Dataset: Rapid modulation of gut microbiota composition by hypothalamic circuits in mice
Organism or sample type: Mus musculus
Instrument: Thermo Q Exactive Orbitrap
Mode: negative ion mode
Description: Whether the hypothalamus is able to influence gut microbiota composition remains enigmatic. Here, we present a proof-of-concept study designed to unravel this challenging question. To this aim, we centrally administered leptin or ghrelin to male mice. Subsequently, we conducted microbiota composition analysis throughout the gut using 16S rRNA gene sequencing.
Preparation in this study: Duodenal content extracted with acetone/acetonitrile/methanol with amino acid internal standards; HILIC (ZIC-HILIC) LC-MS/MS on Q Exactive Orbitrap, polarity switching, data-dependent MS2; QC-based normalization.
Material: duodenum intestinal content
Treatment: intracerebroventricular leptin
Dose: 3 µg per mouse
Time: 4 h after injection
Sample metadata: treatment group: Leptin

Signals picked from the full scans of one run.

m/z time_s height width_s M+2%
146.9841 1602 9.4e4 235 -
178.9213 1602 6.1e4 87 -
238.9319 1602 5.0e4 293 -
299.9189 1602 3.9e4 23 -
159.9874 1602 2.9e4 23 -
213.8840 1605 1.8e5 222 -
182.9809 1605 1.6e5 93 -
147.9641 1605 1.0e5 370 -
199.8875 1605 6.8e4 145 -
192.8563 1605 5.3e4 154 -
160.8801 1605 4.6e4 32 -
209.9348 1605 4.5e4 61 -
154.9975 1605 4.4e4 71 -
183.0551 1605 4.0e4 119 -
194.1042 1605 3.6e4 87 -
149.9988 1605 3.6e4 19 -
144.9786 1605 3.2e4 58 -
68.9958 1609 6.8e5 16 -
240.9110 1609 1.2e5 241 -
170.8850 1609 8.6e4 122 -
172.9865 1609 3.1e4 19 -
423.2750 1609 3.0e4 32 -
235.9538 1612 5.3e5 206 -
90.9815 1612 3.2e5 42 -
157.9772 1612 1.7e5 273 -
66.0097 1612 1.5e5 29 -
132.0314 1612 6.0e4 206 -
125.0368 1612 4.5e4 119 -
171.0786 1612 4.4e4 212 -
486.8761 1612 4.1e4 23 -
183.8493 1612 3.6e4 174 -
136.8956 1612 3.5e4 83 -
90.9875 1615 6.0e4 151 -
94.0121 1615 5.3e4 90 -
94.0054 1615 4.8e4 22 -
129.9375 1615 4.4e4 103 -
165.0314 1615 3.8e4 39 -
91.0280 1618 3.2e5 23 -
116.9299 1618 2.3e5 264 -
182.9826 1618 2.2e5 22 -
92.0107 1618 6.3e4 13 -
235.9264 1618 4.6e4 55 -
160.8980 1618 3.5e4 54 -
335.8909 1618 3.4e4 42 -
91.0228 1621 4.8e4 132 -
138.0320 1621 4.2e4 74 -
165.9070 1621 2.5e4 38 -
467.3012 1625 3.1e4 54 -
121.9453 1628 6.8e5 119 -
90.9808 1628 3.2e5 22 -
228.9825 1628 1.1e5 32 -
237.9504 1628 5.6e4 161 -
313.9308 1628 5.5e4 77 -
142.9973 1628 4.4e4 122 -
164.0476 1628 2.3e4 19 -
240.9023 1631 1.4e5 180 -
401.8987 1631 9.6e4 112 -
182.9780 1631 8.8e4 96 -
187.9351 1631 7.0e4 22 -
126.9062 1631 5.4e4 103 -
148.9812 1631 4.5e4 26 -
312.9289 1631 4.4e4 61 -
182.9244 1631 3.7e4 22 -
191.9295 1631 3.5e4 80 -
139.0160 1631 2.6e4 16 -
130.0884 1631 2.6e4 26 -
374.8797 1634 9.1e4 42 -
146.9731 1634 8.6e4 112 -
61.9903 1634 6.6e4 10 -
190.8595 1637 2.3e5 277 -
236.9536 1637 7.4e4 151 -
255.9219 1637 5.2e4 216 -
102.9496 1637 3.9e4 35 -
201.9067 1637 3.3e4 71 -
91.9908 1640 7.5e4 125 -
217.8780 1640 6.2e4 228 -
265.8770 1644 6.9e4 42 -
282.9405 1644 4.6e4 26 -
226.9967 1644 3.3e4 19 -
267.8475 1647 6.1e4 132 -
91.0203 1647 5.6e4 129 -
376.8769 1647 3.9e4 22 -
319.8274 1647 3.8e4 51 -
325.8625 1647 3.2e4 22 -
164.9389 1647 3.1e4 64 -
286.9115 1647 2.8e4 19 -
158.9921 1647 2.5e4 22 -
68.9958 1650 6.9e5 19 -
208.9351 1650 3.1e5 190 -
197.8904 1650 2.1e5 357 -
315.8334 1650 1.7e5 128 -
262.8828 1650 1.2e5 180 -
181.9481 1650 8.1e4 157 -
183.0051 1650 7.6e4 35 -
320.8418 1650 5.8e4 157 -
214.9541 1650 5.0e4 164 -
183.0556 1650 4.6e4 80 -
307.8732 1650 4.2e4 64 -
245.9025 1650 3.3e4 170 -
486.8759 1650 3.1e4 16 -
289.9019 1653 2.2e5 148 -
291.8989 1653 1.0e5 42 -
146.9609 1653 8.4e4 80 -
232.9319 1653 7.6e4 202 -
90.9890 1653 5.3e4 16 -
375.2753 1653 4.6e4 138 -
247.9888 1653 4.5e4 77 -
91.0278 1656 3.0e5 39 -
210.9320 1656 1.3e5 173 -
187.8531 1656 8.5e4 157 -
142.9829 1656 6.7e4 170 -
144.9786 1656 5.1e4 16 -
365.8318 1656 4.1e4 58 -
138.9081 1656 3.5e4 45 -
68.9958 1660 7.0e5 19 -
161.8768 1660 6.4e5 293 -
141.8691 1660 4.4e5 280 -
188.8622 1660 3.9e5 270 -
143.8662 1660 2.9e5 280 -
182.9815 1660 2.7e5 141 -
265.8506 1660 9.8e4 119 -
220.8735 1660 9.6e4 170 -
145.9509 1660 7.7e4 286 -
187.8547 1660 7.5e4 77 -
363.8348 1660 5.4e4 157 -
160.8363 1660 4.5e4 29 -
143.0725 1660 3.6e4 29 -
160.9165 1660 3.2e4 26 -
187.8708 1663 9.2e4 109 -
347.8610 1663 8.0e4 116 -
165.8377 1663 7.3e4 145 -
282.8409 1663 5.1e4 80 -
316.9102 1663 4.8e4 234 -
154.9293 1663 4.7e4 189 -
117.0571 1663 4.5e4 16 -
137.0003 1663 3.9e4 45 -
73.0296 1663 3.5e4 77 -
194.9063 1663 3.1e4 19 -
145.8633 1666 5.1e4 203 -
163.9300 1666 4.2e4 83 -
90.9815 1669 2.8e5 42 -
317.8303 1669 1.4e5 51 -
163.8739 1669 1.2e5 225 -
221.8427 1669 9.5e4 125 -
136.9110 1673 9.4e4 180 -
155.8753 1673 5.1e4 161 -
138.8613 1673 4.0e4 54 -
144.0677 1673 4.0e4 200 -
147.9714 1673 3.6e4 116 -
183.0047 1676 7.5e4 23 -
338.8132 1676 4.7e4 55 -
189.8706 1676 4.3e4 112 -
514.2838 1676 4.3e4 35 -
299.9186 1676 3.9e4 55 -
185.8964 1676 2.8e4 26 -
139.0161 1676 2.7e4 16 -
90.9803 1679 2.2e5 16 -
248.8870 1679 6.0e4 228 -
195.0518 1679 4.8e4 74 -
205.8402 1679 4.7e4 177 -
313.2384 1679 3.0e4 19 -
316.9212 1682 2.8e5 199 -
218.8767 1682 2.4e5 183 -
332.8951 1682 1.4e5 186 -
219.8459 1682 1.1e5 106 -
237.8613 1682 5.7e4 148 -
62.9853 1682 5.2e4 87 -
158.0581 1682 4.8e4 16 -
213.9172 1682 3.5e4 26 -
115.0413 1682 2.8e4 32 -
170.8717 1685 2.1e5 270 -
91.0270 1685 1.6e5 13 -
126.8822 1685 9.3e4 196 -
203.9372 1685 7.6e4 167 -
92.0107 1685 6.4e4 58 -
220.9271 1685 3.9e4 106 -
90.9909 1689 5.9e4 32 -
155.0474 1689 4.0e4 196 -
295.8198 1689 3.2e4 23 -
158.8477 1692 4.2e5 260 -
235.8645 1692 7.1e4 199 -
322.8388 1692 6.3e4 151 -
182.9758 1692 6.2e4 23 -
193.0363 1692 4.0e4 52 -
136.8958 1692 3.9e4 109 -
222.8963 1692 3.5e4 45 -
247.9885 1692 3.3e4 32 -
169.8351 1692 3.1e4 35 -
231.9437 1695 6.8e5 235 -
91.0283 1695 2.6e5 10 -
166.8340 1695 1.9e5 280 -
172.8688 1695 1.4e5 148 -
264.8800 1695 8.9e4 174 -
187.9425 1695 7.7e4 199 -
61.9862 1695 7.7e4 58 -
417.8727 1695 5.5e4 222 -
146.9245 1695 4.7e4 42 -
297.1529 1695 4.6e4 13 -
115.0161 1695 4.6e4 99 -
236.0053 1695 3.6e4 19 -
138.0320 1698 6.0e4 51 -
265.8770 1698 5.1e4 35 -
125.8742 1698 4.9e4 42 -
130.9934 1698 3.7e4 19 -
113.0257 1698 3.2e4 45 -
130.0885 1698 2.8e4 32 -
187.8733 1702 7.4e4 93 -
182.8975 1702 7.1e4 186 -
193.8546 1702 5.9e4 83 -
139.8738 1702 4.6e4 222 -
262.9371 1702 4.0e4 96 -
118.0240 1702 2.9e4 42 -
293.1760 1702 2.6e4 26 -
259.8158 1705 3.3e5 129 -
161.8435 1705 2.2e5 193 -
90.9803 1705 2.1e5 16 -
186.8648 1705 1.5e5 183 -
258.8188 1705 7.5e4 145 -
349.8579 1705 5.4e4 167 -
209.9348 1705 4.8e4 77 -
280.8539 1705 4.3e4 97 -
181.9006 1705 4.3e4 35 -
98.0255 1705 4.2e4 58 -
177.9135 1705 2.5e4 42 -
272.9116 1705 2.5e4 29 -
157.9718 1705 2.4e4 29 -
132.8691 1708 6.6e5 319 -
163.8406 1708 2.0e5 154 -
261.8128 1708 6.4e4 77 -
182.9226 1708 6.2e4 71 -
209.0672 1708 5.7e4 81 -
92.0351 1708 4.4e4 84 -
158.0581 1708 4.3e4 87 -
117.0571 1708 3.6e4 84 -
94.0121 1708 3.4e4 22 -
147.0059 1708 2.9e4 39 -
180.9006 1711 2.3e5 260 -
127.8713 1711 4.3e4 87 -
171.0671 1711 2.8e4 32 -
136.0357 1711 2.4e4 19 -
154.0269 1711 2.3e4 29 -
69.0094 1714 6.4e4 51 -
92.0106 1714 6.3e4 35 -
153.9010 1714 5.4e4 42 -
183.8492 1714 3.4e4 87 -
146.9732 1718 8.0e4 58 -
104.0363 1718 4.0e4 74 -
121.9525 1718 3.5e4 122 -
278.8570 1721 5.7e4 90 -
467.3013 1721 4.1e4 103 -
160.8359 1721 4.1e4 32 -
154.8819 1721 3.6e4 42 -
174.8662 1721 2.9e4 29 -
142.9973 1721 2.8e4 45 -
253.8347 1721 2.5e4 51 -
66.0097 1724 2.9e5 93 -
90.9979 1724 1.3e5 16 -
128.8793 1724 5.5e4 241 -
90.9897 1724 4.5e4 80 -
159.8462 1727 1.2e5 109 -
253.8266 1727 6.4e4 138 -
390.8539 1727 4.9e4 199 -
229.9374 1727 4.8e4 260 -
224.8275 1727 4.8e4 138 -
192.8563 1727 3.7e4 19 -
307.8731 1727 3.4e4 55 -
265.9115 1727 3.0e4 39 -
129.9375 1727 2.5e4 29 -
338.8128 1727 2.3e4 19 -
305.8760 1730 8.4e4 90 -
182.9230 1730 7.2e4 77 -
204.9325 1730 3.9e4 122 -
194.0830 1730 3.8e4 39 -
313.2387 1730 2.8e4 42 -
356.1716 1730 2.3e4 39 -
63.9925 1734 1.0e5 222 -
249.9218 1734 6.5e4 122 -
147.9713 1734 3.4e4 142 -
201.1250 1734 2.9e4 29 -
207.8374 1737 5.2e4 106 -
246.9271 1737 3.8e4 122 -
143.0361 1737 3.3e4 32 -
256.8219 1740 6.8e4 116 -
217.9922 1740 6.4e4 183 -
229.0129 1740 4.7e4 42 -
146.0370 1740 4.3e4 19 -
162.8472 1740 3.2e4 39 -
182.9970 1743 2.2e5 138 -
183.0005 1743 1.2e5 68 -
137.0004 1743 5.9e4 48 -
222.8302 1743 5.0e4 186 -
201.8024 1743 4.4e4 216 -
188.8587 1743 2.9e4 13 -
182.9979 1747 2.9e5 100 -
195.0518 1747 5.4e4 64 -
170.0548 1747 4.0e4 42 -
100.0048 1747 4.0e4 61 -
160.8362 1747 3.6e4 19 -
213.8796 1747 2.4e4 16 -
216.8813 1750 1.7e5 80 -
183.0573 1750 4.8e4 29 -
193.0360 1750 2.6e4 16 -
134.0371 1750 2.6e4 58 -
247.9887 1750 2.5e4 39 -
182.9822 1753 4.0e5 125 -
144.9786 1753 3.4e4 29 -
92.0106 1756 6.9e4 39 -
154.9326 1756 3.6e4 103 -
162.9410 1759 7.5e5 100 -
91.0278 1759 2.2e5 67 -
164.9949 1759 3.1e4 45 -
115.0413 1759 2.5e4 32 -
164.0114 1759 1.7e4 39 -
112.9910 1763 7.6e4 87 -
159.0786 1763 3.3e4 110 -
94.0121 1763 3.2e4 51 -
182.9820 1766 4.1e5 74 -
146.9732 1766 7.8e4 71 -
161.0114 1766 3.2e4 38 -
163.9299 1766 2.6e4 35 -
167.8375 1766 2.6e4 26 -
136.0357 1766 2.6e4 26 -
253.8345 1766 2.1e4 26 -
177.9139 1766 2.1e4 48 -
146.9609 1769 6.3e4 32 -
202.9298 1769 3.9e4 64 -
197.0437 1769 3.8e4 29 -
82.0301 1769 1.8e4 19 -
91.0157 1772 9.2e4 10 -
91.0150 1775 6.6e4 58 -
181.9006 1775 4.2e4 74 -
90.9856 1775 2.9e4 38 -
98.0257 1775 2.5e4 38 -
131.0109 1775 2.1e4 45 -
90.9953 1779 4.7e4 32 -
222.8962 1779 3.5e4 113 -
251.8383 1779 3.2e4 48 -
180.9245 1779 2.6e4 32 -
183.0052 1782 1.3e5 35 -
91.0127 1782 5.8e4 32 -
164.8401 1782 4.9e4 19 -
327.2332 1782 2.4e4 29 -
183.0134 1782 2.3e4 19 -
91.0280 1785 1.8e5 32 -
120.9292 1785 3.2e4 61 -
182.9757 1788 6.3e4 22 -
134.9770 1788 4.1e4 116 -
102.0205 1788 3.6e4 32 -
467.3012 1788 3.0e4 97 -
193.0364 1788 2.5e4 22 -
174.0419 1788 2.5e4 35 -
168.0314 1788 2.3e4 45 -
182.9980 1791 3.3e5 51 -
229.0063 1791 2.2e5 251 -
229.0038 1791 1.7e5 39 -
135.0213 1791 5.3e4 126 -
141.0317 1791 2.8e4 13 -
453.2854 1791 2.6e4 19 -
91.0272 1795 1.7e5 29 -
91.0217 1795 3.4e4 38 -
164.0729 1795 3.3e4 39 -
83.0255 1798 4.0e5 122 -
140.0113 1801 6.5e4 119 -
200.0322 1801 2.5e4 29 -
132.9896 1801 2.1e4 26 -
72.9433 1804 6.2e4 45 -
182.9692 1804 3.4e4 51 -
213.9381 1804 2.6e4 45 -
63.0085 1804 1.7e4 39 -
229.0163 1808 3.3e4 42 -
112.9386 1808 1.8e4 29 -
182.9826 1811 4.4e5 19 -
176.8440 1811 2.2e4 19 -
112.9911 1814 7.9e4 148 -
112.9825 1814 6.6e4 48 -
92.0105 1814 4.8e4 52 -
229.0894 1814 3.6e4 29 -
150.0319 1814 2.6e4 87 -
194.1043 1814 2.6e4 58 -
144.0466 1814 2.2e4 42 -
117.9299 1814 1.9e4 19 -
82.0302 1814 1.9e4 26 -
160.0163 1814 1.8e4 19 -
160.9163 1814 1.6e4 29 -
210.8431 1817 4.3e4 65 -
191.1082 1817 3.5e4 148 -
118.0240 1817 3.4e4 48 -
145.9246 1817 2.5e4 13 -
331.9188 1817 2.3e4 29 -
122.0372 1817 1.9e4 29 -
136.0527 1821 5.0e4 174 -
112.8972 1821 2.4e4 55 -
84.0288 1824 2.5e4 52 -
127.0050 1824 2.1e4 36 -
195.9770 1824 2.0e4 23 -
91.0013 1827 5.6e5 23 -
66.0097 1827 4.2e5 122 -
182.9753 1827 7.4e4 36 -
168.8588 1827 4.7e4 100 -
362.9730 1827 3.8e4 94 -
